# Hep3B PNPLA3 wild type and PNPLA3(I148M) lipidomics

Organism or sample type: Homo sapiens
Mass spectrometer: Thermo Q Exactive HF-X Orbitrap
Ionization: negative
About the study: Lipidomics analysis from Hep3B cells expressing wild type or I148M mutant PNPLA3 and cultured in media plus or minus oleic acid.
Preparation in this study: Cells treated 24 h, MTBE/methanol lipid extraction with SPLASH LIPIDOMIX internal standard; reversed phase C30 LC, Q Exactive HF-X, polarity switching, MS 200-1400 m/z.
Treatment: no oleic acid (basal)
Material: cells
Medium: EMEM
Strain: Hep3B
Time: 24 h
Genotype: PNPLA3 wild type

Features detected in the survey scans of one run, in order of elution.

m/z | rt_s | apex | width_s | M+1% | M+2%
628.5444 | 935 | 3.2e5 | 6 | 37 | 30
655.5636 | 935 | 2.3e5 | 8 | 49 | 12
592.5674 | 935 | 2.1e5 | 6 | 34 | -
752.5516 | 935 | 1.3e5 | 6 | 63 | -
822.6029 | 935 | 9.3e4 | 15 | - | -
869.6105 | 935 | 6.1e4 | 15 | - | -
783.6398 | 935 | 5.8e4 | 9 | 62 | -
912.6495 | 936 | 1.2e5 | 15 | 51 | -
979.6361 | 937 | 5.4e4 | 10 | - | -
1425.8843 | 937 | 4.3e4 | 6 | - | -
206.9420 | 937 | 4.1e4 | 18 | - | -
242.9946 | 938 | 6.3e4 | 5 | - | -
1192.7929 | 939 | 1.1e5 | 6 | 91 | -
1016.7254 | 940 | 3.9e5 | 6 | 62 | 19
1052.6931 | 940 | 3.7e5 | 6 | 77 | 31
1154.7776 | 940 | 1.5e5 | 5 | 84 | 37
846.6741 | 940 | 1.2e5 | 14 | - | -
1163.7514 | 940 | 1.0e5 | 13 | 75 | -
207.0883 | 940 | 5.6e4 | 72 | - | -
359.0707 | 940 | 5.1e4 | 7 | - | -
872.6178 | 941 | 2.7e5 | 6 | 46 | 18
769.6232 | 941 | 2.7e5 | 8 | 50 | -
810.6014 | 941 | 1.3e5 | 7 | - | -
866.6292 | 941 | 1.2e5 | 12 | 41 | -
674.4849 | 941 | 7.4e4 | 58 | - | -
828.6585 | 941 | 5.5e4 | 5 | - | -
723.4979 | 942 | 5.9e4 | 63 | - | -
894.6547 | 942 | 5.4e4 | 5 | - | -
764.6024 | 943 | 2.1e5 | 8 | 60 | -
696.6146 | 943 | 1.9e5 | 7 | - | -
776.6413 | 943 | 1.4e5 | 6 | - | -
990.6459 | 943 | 1.0e5 | 8 | - | -
890.6946 | 943 | 9.7e4 | 5 | - | -
1667.3485 | 943 | 8.4e4 | 5 | 101 | -
1063.6440 | 943 | 7.6e4 | 11 | - | -
893.6955 | 943 | 5.6e4 | 5 | - | -
851.3931 | 943 | 5.1e4 | 11 | - | -
269.2124 | 943 | 4.6e4 | 6 | - | -
652.5893 | 943 | 3.0e5 | 6 | 41 | -
720.5773 | 943 | 2.3e5 | 6 | 53 | -
701.5841 | 943 | 1.9e5 | 19 | 55 | 37
941.6382 | 943 | 1.6e5 | 13 | - | -
762.6424 | 943 | 1.0e5 | 11 | - | -
1130.6297 | 943 | 8.2e4 | 18 | - | -
841.6267 | 943 | 6.4e4 | 16 | - | -
214.4245 | 943 | 6.0e4 | 13 | - | -
302.8289 | 943 | 5.9e4 | 20 | - | -
784.5853 | 943 | 4.3e4 | 10 | - | -
592.5668 | 944 | 2.2e5 | 5 | 39 | -
649.5136 | 944 | 1.8e5 | 50 | - | -
971.6564 | 944 | 1.6e5 | 13 | 62 | -
214.3648 | 944 | 1.6e5 | 23 | - | -
710.6503 | 944 | 1.4e5 | 20 | - | -
473.2824 | 944 | 1.3e5 | 26 | 47 | -
915.6298 | 944 | 1.2e5 | 28 | - | -
909.6896 | 944 | 1.2e5 | 10 | - | -
1123.6082 | 944 | 1.2e5 | 14 | 52 | -
511.4731 | 944 | 1.1e5 | 13 | - | -
485.4199 | 944 | 7.2e4 | 15 | - | -
622.5784 | 944 | 7.1e4 | 4 | - | -
1039.6436 | 944 | 7.0e4 | 15 | - | -
582.5302 | 944 | 6.5e4 | 34 | - | -
742.6325 | 944 | 6.3e4 | 41 | - | -
297.1621 | 944 | 5.7e4 | 23 | - | -
834.5294 | 944 | 5.6e4 | 19 | - | -
754.5770 | 944 | 5.3e4 | 8 | - | -
645.4501 | 944 | 5.0e4 | 11 | - | -
1061.6376 | 945 | 3.3e5 | 12 | 59 | -
1670.3524 | 945 | 3.0e5 | 10 | 103 | -
1095.8537 | 945 | 2.6e5 | 13 | 83 | 38
747.6162 | 945 | 2.5e5 | 25 | 21 | -
731.6216 | 945 | 1.7e5 | 30 | - | -
811.5817 | 945 | 1.4e5 | 13 | 48 | -
1007.8983 | 945 | 1.2e5 | 19 | 50 | -
744.5984 | 945 | 8.5e4 | 15 | - | -
944.7150 | 945 | 8.1e4 | 13 | - | -
1009.6241 | 945 | 8.0e4 | 13 | - | -
780.5914 | 945 | 7.3e4 | 11 | - | -
539.5047 | 945 | 7.2e4 | 117 | - | -
795.5887 | 945 | 7.0e4 | 11 | - | -
983.6210 | 945 | 6.5e4 | 10 | - | -
866.0592 | 945 | 6.4e4 | 9 | - | -
826.5621 | 945 | 5.8e4 | 5 | - | -
791.6115 | 945 | 5.0e4 | 12 | - | -
227.0922 | 945 | 4.8e4 | 28 | - | -
595.3250 | 945 | 4.6e4 | 12 | - | -
567.5362 | 945 | 4.4e4 | 5 | - | -
987.6334 | 946 | 3.6e5 | 13 | 67 | 20
693.6519 | 946 | 2.9e5 | 10 | 50 | -
777.6351 | 946 | 2.6e5 | 48 | - | -
847.6485 | 946 | 2.2e5 | 13 | 65 | 46
1055.6200 | 946 | 2.2e5 | 14 | 59 | 29
792.6133 | 946 | 1.8e5 | 14 | - | -
761.6389 | 946 | 1.7e5 | 12 | - | -
874.6670 | 946 | 1.6e5 | 14 | 56 | -
796.5868 | 946 | 1.4e5 | 7 | - | -
942.6433 | 946 | 1.2e5 | 16 | - | -
1739.3399 | 946 | 1.1e5 | 12 | - | -
857.2221 | 946 | 1.1e5 | 6 | 56 | -
1075.8851 | 946 | 8.9e4 | 11 | - | -
